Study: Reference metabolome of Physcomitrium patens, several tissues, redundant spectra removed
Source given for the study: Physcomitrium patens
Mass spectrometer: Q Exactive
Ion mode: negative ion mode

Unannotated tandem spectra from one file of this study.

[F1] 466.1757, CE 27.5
strong (>30%): 120.0112
weak (<5%): 466.1726

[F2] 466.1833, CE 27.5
strong (>30%): 128.0340 134.0599 152.0706 325.1043
medium (5-30%): 59.0123 102.0549 146.0448 177.0663 196.0608 219.1138 245.0929 263.1038 307.0931
weak (<5%): 84.0440 96.9586 106.0651 108.0439 136.0758 201.0659 201.1031 203.1284 326.1082

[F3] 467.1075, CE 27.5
strong (>30%): 124.9901
medium (5-30%): 79.9559 94.9794
weak (<5%): 106.9794

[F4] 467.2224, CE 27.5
strong (>30%): 128.0341 171.0765 249.0548
medium (5-30%): 86.0234 120.0111 127.0865 153.0657 231.0446 351.1437
weak (<5%): 59.0125 61.9869 127.0500 213.0317 215.0665 299.7836

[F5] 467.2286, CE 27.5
strong (>30%): 59.0124
medium (5-30%): 71.0124 73.0280 89.0229 101.0230 113.0230
weak (<5%): 83.0123 85.0280 119.0336

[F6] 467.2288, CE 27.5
strong (>30%): 59.0124
medium (5-30%): 71.0124 73.0282 89.0228 101.0229 113.0231 119.0337 351.1443
weak (<5%): 83.0124 85.0281 131.0341 143.0341 161.0449 179.0547 379.9545

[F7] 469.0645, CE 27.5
strong (>30%): 96.9587
medium (5-30%): 123.0439
weak (<5%): 79.9559 122.0360

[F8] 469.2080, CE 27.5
strong (>30%): 59.0124 71.0124 469.2082
medium (5-30%): 73.0280 85.0280 89.0229 96.9586 101.0231 113.0231 128.0339 161.0443 203.1441 383.2098 409.1872 427.1953
weak (<5%): 83.0125 85.0237 99.0071 112.0152 119.0337 318.7455 422.7136

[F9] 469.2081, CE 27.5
strong (>30%): 59.0125 73.0281 83.0488 101.0230
medium (5-30%): 71.0124 83.0124 85.0279 89.0229 96.9588 98.9546 108.9361 113.0232 116.9273 149.0595 161.0451 192.9582 203.1442 221.1188 247.1337 262.0713 323.0579
weak (<5%): 233.0947

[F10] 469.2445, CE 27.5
strong (>30%): 59.0124
medium (5-30%): 71.0124 101.0231
weak (<5%): 73.0281 85.0280 89.0228 113.0229 161.0444 409.2244 427.2325

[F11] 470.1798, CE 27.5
strong (>30%): 78.9576 282.0385
medium (5-30%): 96.9682 470.1798
weak (<5%): 59.0124 240.0274

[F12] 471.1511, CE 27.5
strong (>30%): 59.0124 179.1070
medium (5-30%): 61.9868 71.0124 73.0281 101.0231 106.0409 107.0488 161.0966 223.0973
weak (<5%): 89.0229 113.0231 117.1132 134.8776 135.1163 198.1190 203.1070 205.0878 307.1881

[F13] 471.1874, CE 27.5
strong (>30%): 59.0124 73.0280
medium (5-30%): 71.0124 83.0125 89.0229 101.0229 113.0232 205.1225
weak (<5%): 61.9869 78.9577 85.0281 96.9585 119.0340 128.0340 131.0340 149.0598 161.0447 163.1123

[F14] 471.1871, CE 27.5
strong (>30%): 59.0124 73.0279 101.0229 165.0911
medium (5-30%): 71.0124 83.0124 89.0229 113.0230 119.0336 128.0334 161.0443 367.1788 427.1978
weak (<5%): 57.0330 61.9868 78.9576 125.0232 149.0447 205.1228 223.1342 225.8579 320.9628

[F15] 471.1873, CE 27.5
strong (>30%): 59.0124 71.0124 73.0280 83.0488 101.0230
medium (5-30%): 83.0124 89.0229 113.0231 121.0646 131.0337 143.0337 149.0444 161.0445
weak (<5%): 85.0280 119.0337 125.0231 205.1228 221.0664

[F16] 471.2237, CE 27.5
strong (>30%): 59.0124
weak (<5%): 73.0280 101.0230

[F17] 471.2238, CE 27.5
strong (>30%): 59.0124
medium (5-30%): 179.1069
weak (<5%): 73.0281 96.9586 101.0231

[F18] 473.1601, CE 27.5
strong (>30%): 128.0341 171.0766 249.0549
medium (5-30%): 59.0125 86.0233 120.0112 127.0865 153.0656 179.1075 215.0667 231.0447
weak (<5%): 78.9575 84.0440 101.0230 223.0974 249.0287 344.1178 473.1597

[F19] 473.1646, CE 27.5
strong (>30%): 59.0124 141.0158
medium (5-30%): 71.0123 73.0281 80.9153 83.0124 85.0281 89.0230 101.0230 113.0229 161.0443 305.1608 387.1637 429.1765
weak (<5%): 78.9578 128.0345 149.0447 207.1030 327.1317

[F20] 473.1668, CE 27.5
strong (>30%): 225.1128
medium (5-30%): 59.0124 73.0281 181.1227
weak (<5%): 71.0123 101.0230 163.1120 226.1158 429.1753

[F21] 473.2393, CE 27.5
strong (>30%): 59.0124

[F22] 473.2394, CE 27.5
strong (>30%): 59.0124

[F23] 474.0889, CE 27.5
strong (>30%): 61.9869 119.0489 163.0390
weak (<5%): 128.0343 205.0501

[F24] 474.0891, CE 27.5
strong (>30%): 119.0490 163.0391
medium (5-30%): 61.9869
weak (<5%): 59.0125 128.0344 135.0443 164.0427 367.1044

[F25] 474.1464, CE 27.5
strong (>30%): 88.0390 132.0290
medium (5-30%): 71.0124 115.0023 131.0450 133.0130
weak (<5%): 113.0344 114.0184

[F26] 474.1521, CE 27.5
strong (>30%): 102.0547 128.0341 283.1089 301.1196 430.1619
medium (5-30%): 132.0443 133.0519 146.0448 150.0548 186.0916 213.0672 226.0742 229.0980 240.1060 241.0980 255.1137 257.1293 327.0992 345.1104 386.1719 412.1510 474.1518

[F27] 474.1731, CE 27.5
strong (>30%): 128.0341 345.1305 474.1732
medium (5-30%): 84.0440 87.0550 88.0390 100.0390 102.0546 124.0391 129.1021 141.0659 142.0498 146.0447 160.0604 202.0714 245.1140 274.0937
weak (<5%): 58.0284 98.0596 113.0707 116.0705 430.1836

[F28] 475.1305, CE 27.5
strong (>30%): 115.0024 133.0131
medium (5-30%): 71.0124
weak (<5%): 72.9917 89.0229 132.0291

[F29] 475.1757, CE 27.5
strong (>30%): 96.9587 128.0341 169.0609 171.0766 185.0382 229.0285
medium (5-30%): 59.0125 61.9869 74.0056 82.0284 89.0231 107.0602 125.0706 127.0866 151.0503 173.0711 203.0490 211.0968 247.0397 264.0429
weak (<5%): 88.9866 132.0443

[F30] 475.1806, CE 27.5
strong (>30%): 59.0124 141.0157 389.1796
medium (5-30%): 71.0124 73.0281 80.9155 83.0123 85.0281 101.0230 113.0231 161.0446 307.1768 329.1459 431.1917
weak (<5%): 61.9869 89.0230 96.9588 99.0073 115.0389 128.0340 227.1131 371.1717
